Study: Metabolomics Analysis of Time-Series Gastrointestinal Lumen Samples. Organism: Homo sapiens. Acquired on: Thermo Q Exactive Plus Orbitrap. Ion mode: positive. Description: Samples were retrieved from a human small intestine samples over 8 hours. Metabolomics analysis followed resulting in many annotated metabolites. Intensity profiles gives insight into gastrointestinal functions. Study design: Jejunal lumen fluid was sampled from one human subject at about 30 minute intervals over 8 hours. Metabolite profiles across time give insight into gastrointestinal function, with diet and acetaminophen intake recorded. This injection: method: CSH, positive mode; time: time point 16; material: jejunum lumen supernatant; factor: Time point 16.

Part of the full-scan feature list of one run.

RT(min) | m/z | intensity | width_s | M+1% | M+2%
9.11 | 214.0748 | 5.2e5 | 19 | - | -
9.11 | 478.8458 | 1.7e5 | 5 | - | -
9.11 | 342.8703 | 1.5e5 | 9 | - | -
9.11 | 892.7602 | 1.5e5 | 3 | - | -
9.11 | 216.0815 | 1.4e5 | 5 | - | -
9.11 | 743.6338 | 1.4e5 | 2 | - | -
9.12 | 214.1062 | 4.9e5 | 99 | - | -
9.13 | 196.1623 | 1.4e5 | 11 | - | -
9.14 | 214.1507 | 5.6e5 | 5 | - | -
9.15 | 214.1130 | 2.0e5 | 7 | - | -
9.16 | 469.3308 | 1.2e5 | 3 | - | -
9.17 | 214.1450 | 6.6e5 | 4 | - | -
9.17 | 352.2473 | 1.3e5 | 3 | - | -
9.17 | 214.0681 | 2.4e5 | 4 | - | -
9.18 | 159.0272 | 1.3e5 | 4 | - | -
9.21 | 196.1599 | 1.6e5 | 30 | - | -
9.21 | 490.8717 | 1.3e5 | 4 | - | -
9.23 | 196.1804 | 1.8e5 | 5 | - | -
9.23 | 180.1027 | 1.2e5 | 3 | - | -
9.24 | 140.9979 | 1.2e5 | 18 | - | -
9.25 | 304.2623 | 1.5e5 | 6 | - | -
9.26 | 139.1235 | 6.9e5 | 2 | - | -
9.26 | 214.0359 | 6.7e5 | 9 | 6 | -
9.26 | 803.5470 | 5.3e5 | 19 | 55 | -
9.26 | 430.2453 | 3.5e5 | 23 | - | -
9.26 | 841.6134 | 2.1e5 | 2 | 23 | -
9.26 | 410.8579 | 1.7e5 | 13 | - | -
9.26 | 196.1812 | 1.6e5 | 6 | - | -
9.26 | 449.1556 | 1.2e5 | 4 | - | -
9.27 | 292.2271 | 1.2e5 | 2 | - | -
9.33 | 142.0044 | 4.1e5 | 30 | - | -
9.33 | 138.1283 | 1.8e5 | 8 | - | -
9.33 | 489.8945 | 1.3e5 | 4 | - | -
9.36 | 196.1595 | 1.4e5 | 3 | - | -
9.36 | 786.8431 | 1.2e5 | 6 | - | -
9.37 | 178.1346 | 1.4e5 | 8 | - | -
9.38 | 321.2608 | 1.3e5 | 4 | - | -
9.39 | 214.9580 | 1.6e5 | 4 | - | -
9.40 | 139.1235 | 7.7e5 | 14 | - | -
9.40 | 885.6765 | 2.4e5 | 4 | 66 | -
9.40 | 214.0614 | 1.2e5 | 3 | - | -
9.41 | 196.1607 | 1.6e5 | 5 | - | -
9.41 | 214.1466 | 6.8e5 | 5 | - | -
9.42 | 1128.3213 | 5.5e5 | 5 | 104 | 101
9.42 | 1155.3301 | 1.5e5 | 3 | 113 | -
9.42 | 1170.3465 | 1.3e5 | 4 | - | -
9.44 | 702.8662 | 1.3e5 | 3 | - | -
9.45 | 214.0637 | 1.1e5 | 4 | - | -
9.46 | 214.0356 | 6.4e5 | 5 | - | -
9.46 | 213.2283 | 1.6e5 | 6 | - | -
9.46 | 198.1968 | 1.5e5 | 9 | - | -
9.47 | 397.3805 | 2.1e5 | 4 | - | -
9.47 | 196.1809 | 1.6e5 | 11 | - | -
9.48 | 214.9536 | 1.3e5 | 7 | - | -
9.48 | 213.2327 | 1.3e5 | 7 | - | -
9.48 | 214.1501 | 6.8e5 | 4 | - | -
9.48 | 214.1169 | 1.8e5 | 6 | - | -
9.48 | 490.8717 | 1.4e5 | 10 | - | -
9.49 | 128.9540 | 1.3e5 | 7 | - | -
9.50 | 178.1234 | 1.4e5 | 5 | - | -
9.51 | 383.3648 | 2.5e5 | 8 | 19 | -
9.51 | 130.1617 | 2.5e5 | 6 | - | -
9.51 | 750.6317 | 2.1e5 | 2 | - | -
9.51 | 794.6816 | 1.9e5 | 4 | - | -
9.51 | 125.9867 | 1.3e5 | 3 | - | -
9.51 | 198.1970 | 1.3e5 | 3 | - | -
9.52 | 214.1451 | 5.4e5 | 4 | - | -
9.52 | 863.6952 | 4.5e5 | 5 | 54 | -
9.52 | 964.8160 | 4.1e5 | 5 | 71 | -
9.52 | 424.8985 | 2.3e5 | 4 | - | -
9.52 | 749.6261 | 2.1e5 | 3 | - | -
9.52 | 534.4542 | 1.3e5 | 10 | - | -
9.52 | 950.8011 | 6.5e5 | 5 | 77 | 34
9.52 | 907.7329 | 2.9e5 | 5 | - | -
9.52 | 902.6548 | 2.9e5 | 5 | 41 | -
9.52 | 236.1686 | 1.5e5 | 4 | - | -
9.52 | 936.7841 | 1.5e5 | 4 | 76 | -
9.52 | 198.9576 | 1.2e5 | 2 | - | -
9.53 | 214.0678 | 2.2e5 | 9 | - | -
9.53 | 922.7517 | 1.2e5 | 3 | - | -
9.55 | 214.1469 | 7.4e5 | 12 | - | -
9.55 | 901.6513 | 4.2e5 | 5 | - | -
9.55 | 865.7023 | 1.4e5 | 4 | - | -
9.55 | 209.2021 | 2.2e5 | 7 | - | -
9.55 | 150.0273 | 2.1e5 | 35 | - | -
9.56 | 214.9584 | 1.9e5 | 2 | - | -
9.57 | 214.0379 | 2.0e5 | 2 | - | -
9.58 | 142.0043 | 3.8e5 | 3 | - | -
9.58 | 196.1819 | 1.7e5 | 3 | - | -
9.58 | 602.8622 | 1.3e5 | 3 | - | -
9.59 | 792.6561 | 5.9e5 | 4 | 58 | -
9.59 | 799.7589 | 4.9e5 | 4 | 29 | -
9.59 | 841.8058 | 3.2e5 | 4 | 51 | -
9.59 | 855.8209 | 2.4e5 | 5 | 52 | -
9.59 | 775.6756 | 1.6e5 | 3 | - | -
9.59 | 281.2683 | 1.4e5 | 10 | - | -
9.59 | 1166.9604 | 1.3e5 | 4 | - | -
9.60 | 131.1635 | 8.8e5 | 5 | - | -
9.61 | 711.6078 | 1.8e5 | 4 | - | -
9.62 | 141.1392 | 1.1e5 | 5 | - | -
